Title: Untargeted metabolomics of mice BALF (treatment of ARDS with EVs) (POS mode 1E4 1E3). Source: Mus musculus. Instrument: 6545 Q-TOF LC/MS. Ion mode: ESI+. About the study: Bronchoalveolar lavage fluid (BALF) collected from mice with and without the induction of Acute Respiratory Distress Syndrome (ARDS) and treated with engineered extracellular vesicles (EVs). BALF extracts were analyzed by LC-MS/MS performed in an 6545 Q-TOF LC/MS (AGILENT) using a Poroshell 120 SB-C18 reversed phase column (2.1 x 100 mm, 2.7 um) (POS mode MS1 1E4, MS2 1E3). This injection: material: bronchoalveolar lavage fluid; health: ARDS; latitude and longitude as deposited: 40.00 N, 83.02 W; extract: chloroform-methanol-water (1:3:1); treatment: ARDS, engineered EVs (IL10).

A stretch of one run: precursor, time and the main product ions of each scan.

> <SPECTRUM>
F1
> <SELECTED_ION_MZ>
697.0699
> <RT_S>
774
89.060[13]
131.070[13]
133.084[15]
144.081[10]
177.115[16]
265.145[14]
552.480[11]
593.299[11]
689.084[18]
697.069[1000]

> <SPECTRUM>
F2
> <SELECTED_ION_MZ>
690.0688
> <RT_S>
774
87.042[17]
89.059[42]
133.084[29]
175.091[25]
309.193[20]
678.507[19]
683.697[20]
687.562[20]
687.910[19]
690.068[1000]

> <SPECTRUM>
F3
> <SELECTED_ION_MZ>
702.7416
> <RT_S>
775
309.177[20]
649.482[19]
682.397[31]
683.106[22]
694.191[19]
695.151[19]
699.023[19]
699.699[15]
701.209[19]
702.743[1000]

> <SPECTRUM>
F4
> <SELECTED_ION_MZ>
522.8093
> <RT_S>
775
89.060[21]
133.084[27]
177.115[18]
199.127[18]
265.163[45]
276.155[22]
287.178[21]
316.851[17]
338.880[17]
522.813[1000]

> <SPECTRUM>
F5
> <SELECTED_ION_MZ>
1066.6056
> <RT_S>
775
1028.419[6]
1060.734[6]
1066.607[1000]

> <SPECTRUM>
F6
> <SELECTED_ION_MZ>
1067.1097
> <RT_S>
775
1044.990[6]
1061.269[12]
1067.111[1000]

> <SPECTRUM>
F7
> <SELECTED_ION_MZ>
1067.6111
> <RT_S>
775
1065.487[9]
1065.541[14]
1067.609[1000]

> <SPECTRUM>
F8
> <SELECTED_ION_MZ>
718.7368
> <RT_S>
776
502.917[11]
672.741[12]
686.529[14]
697.844[15]
711.715[16]
712.074[12]
714.216[13]
715.991[24]
717.093[11]
718.737[1000]

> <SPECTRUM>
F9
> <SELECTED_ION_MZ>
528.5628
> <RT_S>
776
133.087[27]
166.091[19]
177.113[28]
215.860[19]
221.138[28]
232.128[24]
243.146[28]
265.161[18]
301.839[21]
528.562[1000]

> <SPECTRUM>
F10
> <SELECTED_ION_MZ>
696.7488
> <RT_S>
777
133.085[16]
177.112[31]
243.148[25]
638.598[17]
677.075[18]
687.375[18]
687.601[17]
690.021[17]
691.051[17]
696.749[1000]

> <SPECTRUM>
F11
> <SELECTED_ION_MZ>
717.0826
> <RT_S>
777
512.655[16]
583.680[16]
691.816[16]
696.738[32]
697.081[18]
697.419[16]
713.901[16]
714.668[16]
714.736[18]
717.083[1000]

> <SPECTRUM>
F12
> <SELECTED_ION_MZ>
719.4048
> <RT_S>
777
159.113[8]
261.310[12]
687.902[17]
689.814[17]
704.064[18]
708.855[17]
711.831[17]
714.143[14]
719.407[1000]

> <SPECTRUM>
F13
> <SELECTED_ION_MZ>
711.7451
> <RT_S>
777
254.139[23]
669.859[20]
683.487[20]
705.266[20]
708.593[21]
708.723[21]
709.617[22]
709.995[38]
710.187[22]
711.747[1000]

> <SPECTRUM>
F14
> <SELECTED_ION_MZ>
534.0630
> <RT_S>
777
89.060[17]
133.084[16]
177.110[20]
199.126[32]
287.174[20]
309.184[17]
323.870[22]
479.284[17]
529.308[28]
534.069[1000]

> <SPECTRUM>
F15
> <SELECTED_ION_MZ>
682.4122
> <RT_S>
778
89.061[37]
177.110[19]
199.126[19]
219.122[21]
221.135[25]
485.293[36]
595.608[21]
666.813[22]
680.752[22]
682.413[1000]

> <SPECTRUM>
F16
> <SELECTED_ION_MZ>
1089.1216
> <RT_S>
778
680.730[10]
1010.414[12]
1038.088[5]
1078.128[12]
1081.622[6]
1085.540[8]
1086.922[11]
1089.123[1000]

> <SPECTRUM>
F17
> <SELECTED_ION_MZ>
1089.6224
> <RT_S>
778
1084.653[9]
1087.822[8]
1089.624[1000]

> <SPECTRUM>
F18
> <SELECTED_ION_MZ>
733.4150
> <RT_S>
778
506.135[12]
666.060[14]
687.402[14]
693.145[14]
700.674[14]
707.869[14]
722.017[14]
727.965[14]
729.322[14]
733.411[1000]

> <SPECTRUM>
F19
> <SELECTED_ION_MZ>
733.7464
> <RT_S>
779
667.245[11]
718.868[10]
722.061[11]
723.875[11]
729.810[11]
731.259[11]
731.414[12]
731.601[14]
732.045[11]
733.747[1000]

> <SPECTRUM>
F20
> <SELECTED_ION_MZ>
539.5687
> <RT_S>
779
133.087[24]
144.078[23]
177.113[19]
221.133[29]
243.146[43]
265.159[29]
279.846[21]
287.165[23]
534.803[29]
539.570[1000]

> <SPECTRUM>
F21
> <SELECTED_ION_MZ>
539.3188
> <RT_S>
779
133.086[49]
265.164[36]
287.179[28]
331.196[23]
419.254[22]
528.257[22]
534.076[33]
534.325[36]
535.051[28]
539.320[1000]

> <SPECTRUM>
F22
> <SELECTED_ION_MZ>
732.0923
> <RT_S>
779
725.793[18]
728.154[18]
728.249[19]
728.452[22]
728.957[20]
729.906[44]
729.992[24]
730.049[25]
730.145[23]
732.093[1000]

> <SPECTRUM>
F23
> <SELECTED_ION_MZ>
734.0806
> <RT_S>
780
620.936[17]
631.600[16]
702.801[17]
721.798[16]
725.712[16]
731.103[16]
731.479[34]
732.354[29]
732.467[18]
734.081[1000]

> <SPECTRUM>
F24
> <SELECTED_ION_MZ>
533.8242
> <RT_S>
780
89.058[52]
102.065[24]
133.088[24]
221.139[48]
265.165[53]
280.174[33]
287.175[25]
419.760[23]
441.268[29]
533.826[1000]

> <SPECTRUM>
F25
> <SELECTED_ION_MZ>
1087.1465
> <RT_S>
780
71.048[8]
89.058[13]
166.092[18]
301.844[10]
1083.553[7]
1087.146[1000]

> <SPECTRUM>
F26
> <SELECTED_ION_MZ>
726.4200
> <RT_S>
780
133.085[22]
166.089[30]
177.110[26]
699.163[22]
717.194[19]
721.097[21]
723.215[21]
723.833[22]
724.443[22]
726.421[1000]

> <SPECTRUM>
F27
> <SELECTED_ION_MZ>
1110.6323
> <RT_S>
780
976.264[14]
995.850[12]
1032.252[14]
1102.472[14]
1106.674[14]
1107.695[9]
1108.274[14]
1108.514[14]
1110.633[1000]

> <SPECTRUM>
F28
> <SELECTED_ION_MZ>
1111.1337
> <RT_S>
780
1010.572[12]
1088.624[6]
1108.424[11]
1108.633[7]
1108.883[12]
1109.311[12]
1111.133[1000]

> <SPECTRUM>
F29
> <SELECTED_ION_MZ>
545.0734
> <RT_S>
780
89.060[18]
124.081[18]
133.087[17]
177.111[27]
279.840[14]
287.182[16]
309.190[25]
374.240[13]
499.278[14]
545.076[1000]

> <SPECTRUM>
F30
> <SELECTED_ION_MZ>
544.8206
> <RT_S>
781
89.059[15]
133.085[28]
155.099[19]
221.139[52]
265.162[37]
287.177[29]
309.187[27]
353.219[21]
441.269[20]
544.827[1000]

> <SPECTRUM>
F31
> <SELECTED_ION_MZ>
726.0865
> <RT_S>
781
692.965[21]
708.885[21]
716.947[21]
720.554[21]
723.496[21]
723.733[23]
723.787[22]
724.102[21]
724.525[21]
726.093[1000]

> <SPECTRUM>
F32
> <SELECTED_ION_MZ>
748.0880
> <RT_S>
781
719.435[12]
722.431[9]
738.020[17]
743.360[17]
744.336[29]
745.253[23]
746.125[17]
746.409[17]
746.544[20]
748.087[1000]

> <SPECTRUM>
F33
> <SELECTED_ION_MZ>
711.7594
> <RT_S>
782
89.061[27]
131.066[32]
133.085[32]
177.114[28]
700.977[26]
707.354[26]
708.363[28]
708.956[49]
710.178[26]
711.760[1000]

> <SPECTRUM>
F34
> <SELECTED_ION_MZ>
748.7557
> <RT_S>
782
743.720[15]
744.282[15]
745.784[17]
745.952[17]
746.296[15]
746.741[25]
746.812[20]
746.910[17]
747.221[15]
748.756[1000]

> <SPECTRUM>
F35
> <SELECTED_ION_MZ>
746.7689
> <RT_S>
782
707.597[17]
719.823[17]
726.749[15]
730.578[17]
740.305[17]
740.878[15]
743.337[17]
745.120[16]
745.219[18]
746.770[1000]

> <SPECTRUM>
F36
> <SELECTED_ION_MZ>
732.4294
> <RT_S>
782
133.084[66]
177.111[52]
725.291[30]
726.132[35]
728.458[32]
728.572[47]
728.824[31]
730.317[59]
730.754[31]
732.430[1000]

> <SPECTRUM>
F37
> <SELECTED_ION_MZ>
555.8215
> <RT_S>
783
89.059[43]
124.081[25]
177.110[24]
210.115[27]
221.136[33]
243.147[38]
265.165[48]
280.176[23]
309.860[23]
555.827[1000]

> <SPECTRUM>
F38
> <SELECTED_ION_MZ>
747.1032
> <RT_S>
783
166.089[28]
177.114[21]
210.115[22]
739.965[20]
743.625[20]
743.754[21]
743.879[20]
744.881[23]
744.963[25]
747.106[1000]

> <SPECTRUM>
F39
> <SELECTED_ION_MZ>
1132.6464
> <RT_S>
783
89.049[6]
998.609[5]
1123.668[6]
1123.736[6]
1130.174[14]
1132.646[1000]

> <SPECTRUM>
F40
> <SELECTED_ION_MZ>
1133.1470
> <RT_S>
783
995.947[6]
1055.871[9]
1127.037[14]
1130.424[6]
1131.311[13]
1133.147[1000]

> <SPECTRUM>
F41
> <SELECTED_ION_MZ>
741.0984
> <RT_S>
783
265.144[29]
677.426[29]
725.063[29]
729.752[30]
734.079[33]
736.689[34]
738.242[31]
738.311[30]
738.941[40]
741.102[1000]

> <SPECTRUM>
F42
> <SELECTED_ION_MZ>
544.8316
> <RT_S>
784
133.085[30]
221.137[22]
243.151[35]
265.161[46]
338.875[31]
342.210[23]
353.214[31]
471.288[28]
485.297[22]
544.829[1000]

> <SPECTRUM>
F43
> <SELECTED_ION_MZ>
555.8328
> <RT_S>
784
133.084[16]
155.099[15]
177.110[26]
243.150[37]
287.175[28]
294.828[15]
309.189[15]
319.204[15]
499.965[16]
555.835[1000]

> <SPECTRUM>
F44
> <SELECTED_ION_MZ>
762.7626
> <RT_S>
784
383.883[15]
606.593[14]
719.825[14]
725.246[14]
728.760[14]
731.289[14]
753.831[14]
760.582[14]
761.234[14]
762.763[1000]

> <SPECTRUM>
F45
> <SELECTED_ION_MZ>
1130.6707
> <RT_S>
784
89.058[22]
133.087[19]
267.151[9]
375.190[7]
718.685[21]
1031.831[10]
1128.027[6]
1128.375[17]
1128.759[22]
1130.670[1000]

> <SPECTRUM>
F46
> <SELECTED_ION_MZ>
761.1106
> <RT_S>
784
737.792[19]
745.599[19]
754.510[19]
755.276[19]
755.342[23]
757.818[29]
758.715[19]
759.292[23]
759.489[30]
761.109[1000]

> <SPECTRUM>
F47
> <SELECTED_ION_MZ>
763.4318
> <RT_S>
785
634.022[18]
685.630[13]
695.214[18]
727.159[18]
734.391[17]
748.823[16]
758.698[18]
759.453[17]
761.183[18]
763.430[1000]

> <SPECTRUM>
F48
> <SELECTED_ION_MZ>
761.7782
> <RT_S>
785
636.429[29]
695.362[29]
704.653[29]
706.661[29]
737.670[29]
752.872[29]
753.022[30]
759.404[29]
759.853[47]
761.778[1000]

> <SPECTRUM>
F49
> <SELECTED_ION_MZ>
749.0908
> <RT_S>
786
741.321[51]
745.163[35]
745.581[34]
745.655[40]
746.319[35]
746.698[37]
746.835[42]
747.410[34]
747.485[35]
749.091[1000]

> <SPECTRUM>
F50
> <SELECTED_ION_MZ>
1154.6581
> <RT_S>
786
193.023[6]
840.052[10]
1150.947[9]
1151.297[14]
1154.658[1000]

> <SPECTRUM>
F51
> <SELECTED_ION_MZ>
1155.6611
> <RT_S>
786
202.959[8]
914.930[7]
1152.579[11]
1153.695[12]
1155.662[1000]

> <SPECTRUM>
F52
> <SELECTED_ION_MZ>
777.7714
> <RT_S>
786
677.137[19]
726.375[20]
769.634[19]
771.313[20]
772.783[21]
774.022[25]
774.398[20]
774.717[19]
776.009[20]
777.772[1000]

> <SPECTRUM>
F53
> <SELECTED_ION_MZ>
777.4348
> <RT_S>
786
637.824[18]
770.419[17]
772.105[29]
772.268[18]
773.226[17]
773.650[17]
774.603[18]
775.200[17]
775.484[19]
777.437[1000]

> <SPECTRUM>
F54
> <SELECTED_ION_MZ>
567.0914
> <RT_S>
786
89.060[31]
190.123[21]
265.160[22]
298.168[23]
375.229[21]
495.555[21]
500.310[19]
552.800[22]
554.818[20]
567.090[1000]

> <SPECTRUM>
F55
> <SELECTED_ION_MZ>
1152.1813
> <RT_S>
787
682.230[18]
1141.492[18]
1144.463[15]
1147.261[18]
1148.451[10]
1149.386[19]
1150.630[19]
1152.180[1000]

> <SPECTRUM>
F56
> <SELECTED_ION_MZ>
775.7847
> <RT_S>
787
746.264[21]
753.713[21]
762.426[21]
770.899[26]
771.396[24]
772.360[21]
773.103[23]
773.847[21]
774.094[23]
775.784[1000]

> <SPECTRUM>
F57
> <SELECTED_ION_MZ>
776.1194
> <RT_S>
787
179.098[18]
761.513[23]
766.392[18]
766.940[18]
769.805[25]
771.349[21]
772.602[18]
773.939[20]
774.227[18]
776.120[1000]

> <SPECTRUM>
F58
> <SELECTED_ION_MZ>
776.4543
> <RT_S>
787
166.089[27]
766.645[39]
766.732[31]
767.089[26]
770.445[30]
771.972[30]
772.586[39]
772.746[26]
772.851[30]
776.454[1000]

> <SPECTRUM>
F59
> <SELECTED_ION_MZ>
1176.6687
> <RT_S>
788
884.204[8]
969.213[14]
1104.938[7]
1168.992[13]
1171.613[24]
1171.788[25]
1174.531[21]
1174.706[26]
1176.670[1000]

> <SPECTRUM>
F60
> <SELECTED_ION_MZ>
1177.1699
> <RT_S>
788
585.320[8]
605.364[14]
813.482[10]
1067.522[18]
1162.070[6]
1172.960[6]
1174.729[18]
1177.171[1000]

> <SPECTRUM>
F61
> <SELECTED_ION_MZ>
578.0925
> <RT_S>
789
89.058[19]
133.085[19]
221.140[23]
235.813[16]
243.151[23]
265.165[16]
485.301[16]
496.279[15]
544.328[25]
578.094[1000]

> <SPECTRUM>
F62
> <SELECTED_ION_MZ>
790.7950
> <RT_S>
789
727.518[19]
786.407[20]
786.612[19]
787.022[32]
787.345[37]
787.729[25]
788.302[20]
788.955[33]
789.015[23]
790.795[1000]

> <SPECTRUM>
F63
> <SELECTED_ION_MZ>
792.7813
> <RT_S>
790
658.429[23]
732.095[22]
747.258[23]
781.280[23]
785.303[23]
787.252[22]
788.691[24]
790.324[23]
790.876[25]
792.782[1000]

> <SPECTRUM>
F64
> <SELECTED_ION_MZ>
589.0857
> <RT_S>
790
243.152[33]
330.931[26]
408.250[23]
531.188[28]
557.072[25]
576.807[22]
579.825[20]
583.560[27]
587.305[27]
589.089[1000]

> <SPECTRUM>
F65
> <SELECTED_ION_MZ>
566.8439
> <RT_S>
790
89.061[47]
155.096[52]
177.113[27]
221.135[33]
243.150[23]
287.174[33]
441.264[26]
483.298[28]
529.659[40]
566.843[1000]

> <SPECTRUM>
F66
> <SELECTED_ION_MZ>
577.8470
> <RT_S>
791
87.044[26]
124.080[27]
133.086[34]
177.108[28]
294.851[28]
368.220[21]
381.335[25]
568.647[26]
570.602[30]
577.848[1000]

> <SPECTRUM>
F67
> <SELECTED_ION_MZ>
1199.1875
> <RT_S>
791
1136.799[5]
1152.503[9]
1186.551[18]
1189.900[21]
1190.482[21]
1195.477[21]
1196.445[21]
1196.834[20]
1197.636[13]
1199.187[1000]

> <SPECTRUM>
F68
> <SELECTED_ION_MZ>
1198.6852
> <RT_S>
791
930.622[11]
1128.612[7]
1193.345[5]
1196.027[15]
1197.067[30]
1197.161[7]
1198.685[1000]

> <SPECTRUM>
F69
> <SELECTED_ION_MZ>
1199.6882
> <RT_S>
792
872.609[22]
1181.662[8]
1196.791[22]
1196.976[24]
1197.806[17]
1199.688[1000]

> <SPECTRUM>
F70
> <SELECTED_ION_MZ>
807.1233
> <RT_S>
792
796.568[18]
797.682[18]
798.475[18]
800.051[18]
800.156[20]
801.373[32]
802.199[18]
805.152[19]
805.322[18]
807.123[1000]

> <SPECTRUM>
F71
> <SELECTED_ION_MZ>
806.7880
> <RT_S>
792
664.219[24]
801.871[23]
802.698[24]
802.844[29]
803.653[26]
803.909[44]
804.103[25]
804.510[23]
804.792[51]
806.789[1000]

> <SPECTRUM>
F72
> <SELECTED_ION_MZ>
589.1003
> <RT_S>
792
124.081[30]
133.082[25]
221.139[26]
367.899[29]
529.648[25]
546.791[25]
557.224[27]
585.486[31]
587.043[30]
589.095[1000]

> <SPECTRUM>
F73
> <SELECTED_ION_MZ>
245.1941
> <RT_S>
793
163.148[26]
174.139[78]
183.136[41]
198.194[22]
212.961[14]
226.958[36]
227.183[788]
227.823[73]
228.856[11]
245.193[1000]

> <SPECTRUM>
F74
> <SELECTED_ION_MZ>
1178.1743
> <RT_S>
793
940.861[33]
1018.149[16]
1093.138[30]
1138.170[33]
1154.623[11]
1170.289[14]
1172.935[34]
1175.438[21]
1176.116[33]
1178.177[1000]

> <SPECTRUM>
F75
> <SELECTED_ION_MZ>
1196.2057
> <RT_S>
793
726.501[11]
860.993[12]
916.179[23]
1095.407[37]
1167.677[37]
1192.080[8]
1193.732[36]
1194.393[21]
1194.655[42]
1196.206[1000]

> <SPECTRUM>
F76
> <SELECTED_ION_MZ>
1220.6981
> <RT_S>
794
829.593[27]
1169.271[8]
1191.039[26]
1213.482[28]
1216.594[27]
1216.648[34]
1216.989[28]
1217.763[14]
1218.302[52]
1220.696[1000]

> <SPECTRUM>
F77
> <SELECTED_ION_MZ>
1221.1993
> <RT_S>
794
733.247[10]
1022.984[20]
1133.803[19]
1188.327[19]
1191.171[20]
1203.016[10]
1206.423[21]
1216.091[20]
1217.810[10]
1221.198[1000]

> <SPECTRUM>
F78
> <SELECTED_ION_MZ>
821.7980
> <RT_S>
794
776.769[38]
817.226[25]
818.925[29]
819.084[28]
819.194[36]
819.967[30]
820.053[28]
820.134[35]
820.195[36]
821.796[1000]

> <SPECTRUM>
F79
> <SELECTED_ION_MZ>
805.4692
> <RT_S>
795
796.297[37]
800.348[37]
801.023[37]
802.373[37]
802.773[56]
803.172[39]
803.557[40]
803.753[57]
803.834[68]
805.471[1000]

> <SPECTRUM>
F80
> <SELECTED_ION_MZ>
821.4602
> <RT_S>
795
814.164[29]
815.880[31]
816.838[54]
816.943[53]
818.251[67]
818.297[41]
818.566[32]
818.837[30]
819.889[34]
821.462[1000]

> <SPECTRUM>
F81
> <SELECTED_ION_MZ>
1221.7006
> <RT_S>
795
788.427[14]
1140.284[26]
1212.749[15]
1214.460[26]
1217.599[27]
1218.706[13]
1219.072[16]
1219.109[25]
1219.450[19]
1221.699[1000]

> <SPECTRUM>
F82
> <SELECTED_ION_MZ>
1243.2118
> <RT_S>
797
794.452[16]
1083.057[20]
1236.531[32]
1238.800[33]
1238.913[31]
1239.023[14]
1240.348[26]
1240.783[13]
1241.030[32]
1243.211[1000]

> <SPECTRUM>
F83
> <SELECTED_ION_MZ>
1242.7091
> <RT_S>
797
87.044[12]
96.035[11]
1155.127[12]
1226.847[12]
1233.771[17]
1237.257[20]
1240.278[41]
1240.908[30]
1241.081[41]
1242.710[1000]

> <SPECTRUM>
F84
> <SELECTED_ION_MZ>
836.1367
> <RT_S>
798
685.286[35]
768.582[35]
798.806[35]
831.086[35]
831.876[41]
833.287[55]
833.368[46]
833.561[41]
833.872[53]
836.138[1000]

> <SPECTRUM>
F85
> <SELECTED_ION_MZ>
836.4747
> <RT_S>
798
743.389[46]
829.769[46]
829.909[47]
831.921[53]
832.064[46]
832.263[48]
832.821[47]
834.619[46]
834.698[54]
836.472[1000]

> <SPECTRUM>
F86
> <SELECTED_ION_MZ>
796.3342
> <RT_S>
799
409.161[209]
410.164[249]
791.153[12]
791.450[12]
793.002[12]
793.115[12]
793.170[18]
794.652[12]
794.779[15]
796.335[1000]

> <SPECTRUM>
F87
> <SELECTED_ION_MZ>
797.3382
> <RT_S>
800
409.162[127]
410.163[307]
411.167[115]
791.660[58]
793.526[39]
794.157[38]
794.573[99]
795.177[40]
795.252[45]
797.337[1000]

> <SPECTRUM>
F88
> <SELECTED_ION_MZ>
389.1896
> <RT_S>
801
81.031[9]
105.070[121]
106.073[152]
107.074[44]
267.120[56]
269.117[28]
283.107[62]
359.844[25]
371.172[27]
389.185[1000]

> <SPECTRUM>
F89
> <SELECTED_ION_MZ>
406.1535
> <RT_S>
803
105.069[25]
268.127[24]
346.123[63]
371.179[8]
388.180[49]
388.220[12]
389.186[204]
406.154[1000]

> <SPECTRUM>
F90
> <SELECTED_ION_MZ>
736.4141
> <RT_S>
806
732.598[176]
732.892[65]
733.010[64]
733.732[86]
734.226[75]
734.368[68]
734.421[90]
734.509[73]
734.640[64]
736.409[1000]

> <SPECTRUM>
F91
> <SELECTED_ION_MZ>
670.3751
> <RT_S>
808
462.255[53]
647.370[53]
647.922[52]
664.806[61]
666.381[71]
666.560[52]
666.597[67]
667.339[54]
668.573[150]
670.377[1000]

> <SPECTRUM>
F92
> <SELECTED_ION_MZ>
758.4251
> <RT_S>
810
752.836[69]
753.997[83]
754.958[87]
755.870[57]
755.942[64]
756.123[123]
756.254[59]
756.323[58]
756.399[63]
758.424[1000]

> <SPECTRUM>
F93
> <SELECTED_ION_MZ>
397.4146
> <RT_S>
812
89.060[50]
199.122[44]
309.181[28]
323.861[59]
339.215[36]
364.936[24]
378.988[23]
380.199[20]
388.223[29]
397.414[1000]

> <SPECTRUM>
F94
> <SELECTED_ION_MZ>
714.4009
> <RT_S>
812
707.813[55]
709.923[93]
710.320[43]
710.656[88]
711.213[74]
711.893[61]
712.272[48]
712.606[88]
712.864[86]
714.400[1000]

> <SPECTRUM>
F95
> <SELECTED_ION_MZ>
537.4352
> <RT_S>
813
293.840[37]
391.984[57]
521.131[41]
522.274[54]
528.316[32]
530.892[38]
531.689[52]
532.488[39]
533.111[39]
537.436[1000]

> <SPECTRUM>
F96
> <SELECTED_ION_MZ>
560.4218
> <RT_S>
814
124.077[70]
177.112[68]
305.143[107]
324.194[94]
483.074[123]
549.308[125]
551.325[68]
551.819[61]
554.630[68]
560.419[1000]

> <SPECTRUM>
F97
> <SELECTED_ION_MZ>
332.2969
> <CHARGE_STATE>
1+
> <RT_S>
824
88.072[58]
256.243[56]
256.262[124]
274.274[95]
277.923[69]
282.260[1000]
286.246[62]
300.268[55]
314.021[46]
332.297[584]

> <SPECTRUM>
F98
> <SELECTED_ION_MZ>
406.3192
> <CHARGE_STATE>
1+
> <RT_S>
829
111.058[178]
256.262[718]
282.256[183]
300.289[911]
318.297[159]
326.289[108]
339.075[118]
344.295[1000]
388.302[326]
388.322[310]

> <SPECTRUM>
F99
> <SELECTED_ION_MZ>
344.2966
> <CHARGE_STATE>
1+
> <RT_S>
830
83.046[77]
181.051[71]
207.062[113]
223.071[71]
256.264[1000]
277.108[70]
319.073[82]
326.287[186]
335.654[91]
344.296[674]

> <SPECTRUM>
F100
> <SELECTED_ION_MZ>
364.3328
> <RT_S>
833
258.131[83]
305.121[37]
329.170[16]
331.886[14]
331.913[12]
331.944[26]
332.900[23]
332.934[32]
333.134[140]
364.332[1000]

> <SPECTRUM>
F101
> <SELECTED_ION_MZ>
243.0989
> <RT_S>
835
88.073[31]
89.079[96]
179.142[103]
199.126[119]
209.959[25]
210.943[56]
212.131[45]
224.977[58]
227.086[132]
243.100[1000]

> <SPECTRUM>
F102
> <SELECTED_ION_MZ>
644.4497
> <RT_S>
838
230.246[272]
485.787[37]
581.308[51]
582.713[52]
633.696[81]
635.630[75]
639.176[64]
641.520[37]
642.614[75]
644.450[1000]

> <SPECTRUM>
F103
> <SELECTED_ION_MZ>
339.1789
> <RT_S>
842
56.966[14]
265.109[15]
274.930[11]
291.002[12]
306.912[12]
307.029[22]
307.083[23]
307.184[25]
323.028[14]
339.177[1000]

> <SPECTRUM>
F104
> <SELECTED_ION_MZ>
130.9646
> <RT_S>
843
70.977[27]
84.960[1000]
85.001[16]
85.072[32]
86.973[182]
98.975[20]
101.003[42]
102.943[85]
107.932[69]
130.964[320]

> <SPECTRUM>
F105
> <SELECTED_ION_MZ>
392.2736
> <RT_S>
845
101.058[259]
114.135[181]
149.024[1000]
150.024[398]
280.162[365]
333.294[207]
348.422[308]
348.800[494]
360.110[184]
387.210[195]

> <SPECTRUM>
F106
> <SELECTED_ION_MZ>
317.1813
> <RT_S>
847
57.068[595]
129.052[351]
143.106[501]
252.912[347]
281.165[386]
282.213[687]
285.104[298]
285.919[550]
286.003[372]
299.179[1000]

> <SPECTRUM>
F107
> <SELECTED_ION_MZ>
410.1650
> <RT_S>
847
239.154[25]
333.206[23]
350.884[17]
357.040[54]
366.218[44]
378.095[27]
378.182[34]
378.998[21]
393.072[33]
410.165[1000]

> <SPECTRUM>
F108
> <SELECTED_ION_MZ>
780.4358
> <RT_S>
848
651.456[42]
728.464[41]
754.790[37]
772.824[41]
774.734[42]
776.380[42]
776.850[40]
777.079[40]
778.870[47]
780.438[1000]

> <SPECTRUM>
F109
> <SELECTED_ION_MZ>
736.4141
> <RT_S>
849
726.406[40]
728.137[40]
730.326[41]
730.775[81]
731.163[41]
733.201[42]
733.313[46]
733.350[55]
733.458[46]
736.414[1000]

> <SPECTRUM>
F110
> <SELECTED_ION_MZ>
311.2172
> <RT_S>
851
191.106[33]
258.992[59]
278.927[47]
278.957[94]
279.053[231]
290.973[44]
292.959[36]
293.176[42]
293.207[80]
311.218[1000]

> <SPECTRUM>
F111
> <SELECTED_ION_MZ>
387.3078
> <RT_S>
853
105.068[116]
136.082[64]
191.141[161]
192.147[175]
257.152[109]
258.156[305]
314.219[273]
354.109[59]
354.913[72]
387.307[1000]

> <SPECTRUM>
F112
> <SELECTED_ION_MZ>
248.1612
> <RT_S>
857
164.945[28]
172.938[58]
213.146[82]
215.905[153]
215.963[34]
216.051[137]
219.225[7]
231.032[197]
231.072[9]
248.165[1000]

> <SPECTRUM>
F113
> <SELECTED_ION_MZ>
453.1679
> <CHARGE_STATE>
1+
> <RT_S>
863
71.083[58]
73.065[40]
89.058[44]
295.099[92]
316.984[37]
342.955[44]
351.163[161]
397.170[40]
407.224[164]
453.165[1000]

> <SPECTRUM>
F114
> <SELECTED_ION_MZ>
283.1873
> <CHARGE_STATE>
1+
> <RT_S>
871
107.087[305]
111.115[1000]
144.975[412]
149.130[559]
210.090[358]
232.908[469]
237.116[330]
251.146[665]
281.078[479]
283.186[559]

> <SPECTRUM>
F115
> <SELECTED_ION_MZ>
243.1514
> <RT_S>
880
80.056[315]
102.068[332]
124.081[216]
133.082[243]
155.101[362]
177.112[630]
199.124[1000]
210.975[156]
221.142[203]
243.151[544]

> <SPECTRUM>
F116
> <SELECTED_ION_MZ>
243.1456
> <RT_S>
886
89.058[244]
102.067[268]
124.079[160]
133.080[263]
155.099[262]
177.113[450]
199.126[270]
210.943[345]
210.982[125]
221.136[1000]

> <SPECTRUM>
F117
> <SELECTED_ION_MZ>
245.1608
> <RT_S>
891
136.119[68]
152.151[40]
165.035[49]
181.108[140]
192.182[49]
193.184[56]
213.132[487]
227.161[114]
227.197[42]
245.160[1000]

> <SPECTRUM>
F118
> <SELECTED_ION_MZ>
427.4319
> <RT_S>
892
221.135[50]
293.939[53]
339.216[73]
339.341[88]
388.437[72]
389.945[70]
395.407[116]
409.151[39]
417.103[70]
427.431[1000]
